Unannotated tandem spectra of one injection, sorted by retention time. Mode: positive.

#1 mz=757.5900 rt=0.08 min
m/z 551.615/3 573.549/18 574.562/8 697.443/100 698.503/33 699.499/2.

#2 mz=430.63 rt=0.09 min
m/z 176.166/30 191.134/44 250.285/34 267.935/29 293.986/26 298.969/41 301.044/41 313.177/26 334.005/29 345.246/41 356.150/62 362.047/77 373.411/35 387.330/41 388.390/40 395.233/33 398.346/56 399.330/37 411.454/100 412.483/25 414.688/37 426.343/26.

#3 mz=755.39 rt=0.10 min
m/z 549.578/3 571.513/27 572.516/10 695.442/100 696.472/31.

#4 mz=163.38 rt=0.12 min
m/z 59.990/96 61.014/10 85.001/10 102.102/32 102.979/100 103.955/13 119.916/3.

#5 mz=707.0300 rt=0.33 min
m/z 391.354/19 398.137/16 435.403/14 449.400/13 477.437/15 481.684/14 517.483/12 522.479/24 559.262/15 575.754/31 577.696/19 579.322/25 646.476/100 647.252/22 648.878/26 662.384/27 663.710/39 672.527/39 673.494/13 675.744/17 676.721/20 687.658/26.

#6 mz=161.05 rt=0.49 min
m/z 55.039/3 59.968/88 72.047/3 83.020/9 85.002/3 101.071/100 102.046/12 103.049/27 126.151/2.

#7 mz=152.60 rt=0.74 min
m/z 66.995/2 68.990/13 89.032/5 91.104/11 95.037/5 105.953/5 108.079/5 109.034/4 110.137/16 111.151/12 124.093/9 125.088/6 135.135/100 136.161/13 137.149/67 143.088/3.

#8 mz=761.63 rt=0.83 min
m/z 402.420/8 463.396/10 478.162/26 479.574/10 504.508/21 506.401/8 522.378/7 578.393/9 606.879/9 619.591/8 620.640/16 621.662/19 624.294/7 637.499/9 700.440/21 701.460/100 702.453/16 717.266/45 718.481/20 719.292/37 728.470/10 729.788/18.

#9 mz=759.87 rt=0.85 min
m/z 478.478/4 553.500/2 574.776/5 575.611/11 698.762/25 699.524/100 700.473/21 701.597/4 715.430/2.

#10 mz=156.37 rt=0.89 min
m/z 72.047/3 78.994/2 85.016/22 109.966/14 111.999/100 113.084/6 128.998/3 137.094/3 138.121/2 139.135/2.

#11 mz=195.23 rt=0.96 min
m/z 69.045/4 79.072/2 81.008/13 81.968/3 94.922/4 106.930/9 116.945/31 120.075/4 120.980/3 125.060/3 134.949/85 136.016/4 137.003/9 137.964/10 139.004/3 140.156/2 148.970/14 152.017/65 163.112/32 174.118/17 177.072/55 179.208/100.

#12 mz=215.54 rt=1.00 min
m/z 84.081/93 85.029/3 136.183/3 137.000/2 141.155/100 142.182/6 146.185/2 157.157/8 169.209/3 172.199/3 198.195/57 199.137/5.

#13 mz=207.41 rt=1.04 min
m/z 87.108/4 111.082/5 117.978/20 119.060/20 122.920/100 123.977/4 128.093/4 135.058/9 139.071/6 139.967/4 146.959/26 147.894/28 149.121/15 150.006/24 152.193/3 162.956/17 165.960/27 171.122/8 175.109/9 179.011/9 189.127/14 189.934/30.

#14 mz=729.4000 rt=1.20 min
m/z 523.575/4 545.427/17 546.589/4 669.450/100 670.461/17 671.472/5.

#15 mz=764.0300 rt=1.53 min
m/z 437.270/11 441.509/16 442.440/15 446.415/10 479.280/23 480.253/13 506.569/25 507.806/18 508.549/41 560.295/11 618.670/10 621.571/46 622.638/47 623.482/17 639.383/25 704.362/21 705.455/17 719.498/100 720.460/94 721.584/12 730.694/17 731.714/13.

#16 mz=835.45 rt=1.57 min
m/z 373.418/4 487.425/3 506.499/4 552.376/14 650.992/6 651.619/25 652.583/15 747.637/16 748.711/3 774.467/8 775.533/100 776.531/41 777.451/2 791.644/9 793.668/4 801.795/3.

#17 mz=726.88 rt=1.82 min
m/z 443.458/3 542.509/7 543.513/29 544.592/3 563.278/5 578.980/2 579.582/4 587.819/3 599.628/2 600.680/3 601.535/23 602.574/10 625.739/3 666.492/69 667.532/100 668.458/19 683.256/5.

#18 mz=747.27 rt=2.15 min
m/z 383.468/3 386.419/6 463.230/9 479.472/2 481.201/4 563.501/4 605.653/16 619.171/2 622.731/4 623.727/7 686.803/18 687.469/94 688.491/20 703.406/100 704.570/23 714.539/2.

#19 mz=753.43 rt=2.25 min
m/z 569.465/28 570.488/10 571.650/10 693.420/100 694.487/35 695.455/21 709.766/3.

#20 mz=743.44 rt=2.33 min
m/z 464.267/2 559.658/9 601.790/2 619.662/9 683.426/100 684.457/24 685.562/18 699.588/3 700.505/3.

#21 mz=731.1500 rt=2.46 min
m/z 524.593/5 545.392/4 546.496/14 547.462/19 548.553/7 669.649/8 670.508/81 671.492/100 672.501/30 687.506/2 698.682/2 699.393/2.

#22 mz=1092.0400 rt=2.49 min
m/z 398.828/47 541.634/51 560.485/39 602.234/38 769.568/36 770.646/42 771.640/32 782.549/38 783.444/44 784.413/100 796.339/46 809.548/45 810.536/40 841.349/34 929.635/78 965.738/38 966.514/35 979.887/34 993.502/93 1032.610/85 1045.853/37 1066.045/32.

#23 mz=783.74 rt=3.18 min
m/z 577.553/4 599.555/25 600.554/12 601.681/3 723.471/100 724.487/34 725.557/13.

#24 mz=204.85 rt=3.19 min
m/z 84.980/5 112.138/6 129.113/51 130.133/100 145.014/3.

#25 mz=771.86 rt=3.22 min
m/z 587.318/4 588.317/2 589.403/2 711.446/100 712.453/37 713.509/71 727.418/4 728.867/3 729.728/3.

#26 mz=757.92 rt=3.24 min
m/z 551.588/3 573.015/2 573.635/17 574.566/6 697.447/100 698.478/39 699.536/8.

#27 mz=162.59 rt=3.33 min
m/z 60.013/91 61.094/4 84.930/8 102.115/31 103.028/100 104.068/4.

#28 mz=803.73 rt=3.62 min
m/z 413.423/34 619.477/8 620.535/3 621.609/44 743.381/33 744.670/19 745.593/100 759.536/7 760.536/4 761.526/7.

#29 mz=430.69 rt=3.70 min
m/z 165.126/21 231.289/7 261.312/11 273.958/10 301.349/11 311.243/55 312.911/11 317.135/14 319.133/10 327.335/7 329.212/9 346.115/7 355.346/10 361.806/9 370.128/13 371.450/29 375.452/7 384.395/7 387.376/100 388.350/7 399.308/24 411.303/14.

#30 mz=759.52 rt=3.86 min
m/z 553.536/2 574.563/4 575.659/14 698.635/19 699.528/100 700.461/4.

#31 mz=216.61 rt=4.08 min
m/z 71.944/4 83.984/74 85.049/50 127.060/50 128.022/100 137.966/6 141.093/40 142.179/100 143.022/11 146.148/16 147.129/4 156.150/3 158.179/5 159.200/2 172.090/3 183.168/3 183.938/3 199.226/97.

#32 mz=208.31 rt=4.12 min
m/z 72.055/10 124.944/5 128.987/5 137.012/100 137.979/11 140.114/13 146.134/3 147.017/18 148.078/17 148.964/15 150.074/9 151.112/8 166.030/21 167.148/3 175.113/4 177.203/10 190.106/40 191.169/32 192.129/6.

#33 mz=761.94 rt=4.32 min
m/z 327.406/5 415.376/6 441.486/10 478.264/12 479.375/5 503.817/9 505.547/6 506.322/12 507.404/8 532.788/5 577.499/6 619.507/16 621.581/12 637.505/8 638.582/7 700.337/20 701.496/100 703.628/7 717.457/57 718.976/13 719.610/27 742.567/7.

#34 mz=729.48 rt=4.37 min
m/z 523.565/3 545.479/20 546.530/9 669.474/100 670.455/30.

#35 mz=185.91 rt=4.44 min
m/z 84.102/9 124.928/37 126.065/46 127.042/9 167.013/100 168.099/69 169.179/3.

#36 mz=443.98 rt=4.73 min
m/z 399.218/100 400.218/40 401.254/6 413.285/13 414.317/7 415.290/5 416.263/2.

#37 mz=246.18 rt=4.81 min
m/z 85.004/70 100.065/17 111.989/16 129.126/61 157.129/14 158.083/9 159.159/6 171.088/83 172.170/14 174.211/9 175.143/9 177.991/6 184.979/7 185.993/16 187.014/100 188.169/5 201.127/8 213.198/7 227.201/46 228.213/46 229.227/16 230.252/20.

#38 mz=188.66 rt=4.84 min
m/z 71.981/6 100.095/12 117.092/16 124.090/3 130.153/3 131.107/7 144.175/8 171.145/100 172.183/15.

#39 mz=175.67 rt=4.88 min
m/z 59.932/61 70.062/8 84.054/3 112.149/7 116.142/46 117.011/7 129.086/7 130.129/51 131.116/5 132.062/27 134.073/10 140.167/4 147.071/6 157.092/98 158.080/100 159.077/9.

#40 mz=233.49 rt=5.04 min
m/z 85.003/100 85.912/79 87.115/7 96.962/28 99.029/12 137.092/9 144.978/17 150.080/6 162.052/6 165.032/13 165.941/22 167.217/6 173.034/59 173.949/84 176.132/20 197.146/15 201.048/15 202.230/8 213.261/7 215.030/55 216.251/59 217.171/11.

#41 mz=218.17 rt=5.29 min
m/z 72.095/4 85.053/43 127.017/4 130.140/5 144.179/12 145.090/2 146.179/51 149.831/5 156.925/17 158.118/74 159.113/41 160.092/5 182.112/3 186.195/2 200.147/100.

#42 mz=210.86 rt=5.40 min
m/z 84.073/3 96.080/6 98.050/2 129.147/2 132.158/12 135.175/3 136.162/4 139.161/12 141.132/7 146.093/5 151.112/2 176.069/3 192.218/3 193.187/100 194.202/13.

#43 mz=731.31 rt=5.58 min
m/z 478.432/3 545.419/3 546.535/3 547.494/12 548.467/4 670.516/12 671.453/100 672.456/27 673.449/5 698.428/2 699.528/4.

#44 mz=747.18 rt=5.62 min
m/z 386.306/7 463.409/12 481.037/2 563.276/6 605.551/12 622.854/3 623.694/6 686.776/23 687.438/85 688.474/4 703.461/100 704.592/8 714.468/3.

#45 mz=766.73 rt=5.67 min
m/z 478.681/3 512.294/4 561.604/4 583.628/13 603.575/2 608.797/3 621.402/2 624.931/7 625.563/20 631.603/6 639.551/3 643.631/4 702.002/2 706.021/8 707.423/100 708.527/14 709.830/3 722.602/11 723.530/64 724.512/15 734.687/2 748.766/2.

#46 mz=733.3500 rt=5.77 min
m/z 477.469/7 478.547/11 503.321/4 549.404/17 550.661/9 591.595/5 604.503/3 641.502/7 642.456/4 655.376/4 664.446/5 672.647/15 673.425/100 674.528/25 686.002/4 689.485/4 698.499/7 699.811/4 700.473/18 701.575/19 702.677/4 714.989/4.

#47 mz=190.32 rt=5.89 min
m/z 72.068/5 73.070/3 100.014/4 100.998/3 115.093/5 117.125/5 118.121/7 126.158/2 127.146/2 129.131/5 130.074/18 131.080/5 144.094/57 145.136/5 146.156/7 157.072/2 172.172/100 173.165/13.

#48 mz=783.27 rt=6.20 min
m/z 577.504/4 599.550/24 600.633/9 723.490/100 724.550/36.

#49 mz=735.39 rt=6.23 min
m/z 453.530/14 473.488/8 478.378/15 479.303/10 480.363/12 481.546/7 496.446/23 508.090/8 551.549/16 572.819/15 599.931/7 603.451/7 641.428/10 675.508/100 676.494/12 688.452/18 691.795/15 700.641/17 701.572/11 702.929/29 703.784/29 717.262/18.

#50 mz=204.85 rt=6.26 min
m/z 85.018/4 112.066/6 113.152/11 129.063/48 130.047/100 145.051/3.

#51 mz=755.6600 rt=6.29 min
m/z 549.601/3 550.674/2 551.582/5 571.525/29 572.504/10 573.536/27 695.456/100 696.484/37 697.485/91.

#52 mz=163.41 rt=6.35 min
m/z 60.002/91 61.053/40 63.003/3 84.957/18 86.037/6 102.096/19 102.995/100 103.962/62 105.039/8 113.067/8 119.963/23 120.904/82 131.043/12 135.156/2 145.074/6.

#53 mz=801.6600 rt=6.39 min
m/z 617.444/3 619.578/3 741.422/100 742.438/27 743.398/16 757.489/7 758.808/3 759.674/5.

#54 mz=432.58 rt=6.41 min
m/z 273.087/9 303.303/13 313.257/20 318.059/9 319.235/20 327.150/16 359.362/14 371.315/25 372.323/25 373.229/44 374.418/14 375.447/20 385.329/14 386.116/9 387.069/38 387.758/24 395.263/10 399.341/100 401.379/43 413.404/28 415.438/28 418.332/24.

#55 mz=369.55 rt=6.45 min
m/z 223.098/3 241.239/18 255.193/2 279.263/3 295.184/2 296.298/2 309.191/3 311.302/5 312.312/3 324.356/100 325.384/31 337.216/5 338.385/2 341.260/2 351.255/3 352.365/3.

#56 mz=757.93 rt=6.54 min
m/z 551.597/4 573.515/17 574.514/9 697.420/100 698.450/32 699.486/10.

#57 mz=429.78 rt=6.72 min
m/z 165.083/21 210.118/13 215.009/13 232.076/15 235.137/13 293.015/14 317.043/24 344.096/14 346.108/59 354.320/13 355.335/18 360.827/48 370.254/25 371.341/24 373.397/13 383.109/11 383.993/15 387.373/100 388.225/16 397.292/15 399.122/20 410.883/18.

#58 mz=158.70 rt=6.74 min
m/z 84.079/4 88.993/100 90.124/4 91.037/16 113.982/7 115.088/4 141.169/9.

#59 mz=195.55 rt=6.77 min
m/z 72.075/42 81.017/14 94.991/7 102.139/3 108.091/5 115.040/2 116.936/100 120.993/12 125.962/9 127.126/10 135.124/29 137.165/13 139.127/7 148.862/15 151.965/84 163.103/33 167.148/6 173.091/11 177.084/23 178.050/10.

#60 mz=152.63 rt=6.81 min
m/z 69.056/11 73.890/4 91.051/2 93.060/5 105.916/5 111.048/2 135.133/100 137.136/33.

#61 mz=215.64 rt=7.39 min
m/z 84.121/100 101.082/3 127.096/94 141.071/98 142.038/2 146.014/3 157.074/3 197.163/3 198.201/49.

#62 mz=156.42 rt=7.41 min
m/z 72.097/3 85.068/13 109.992/11 111.963/100 113.044/3 138.075/2.

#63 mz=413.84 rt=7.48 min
m/z 171.062/11 189.089/12 301.266/100 302.339/16 371.233/4 396.254/2.

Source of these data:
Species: Mus musculus
Mass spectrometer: LTQ FT
Preparation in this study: Tissue sections analysed by nanospray desorption electrospray ionization (nanoDESI) on LTQ FT with data-dependent acquisition; various spray solvents (methanol, acetonitrile, acetone, ethyl acetate) and m/z ranges.
Material: motor pool tissue section
Time: embryonic day 12.5
Title: mouse embryo tissue section nanoDESI data dependent collection
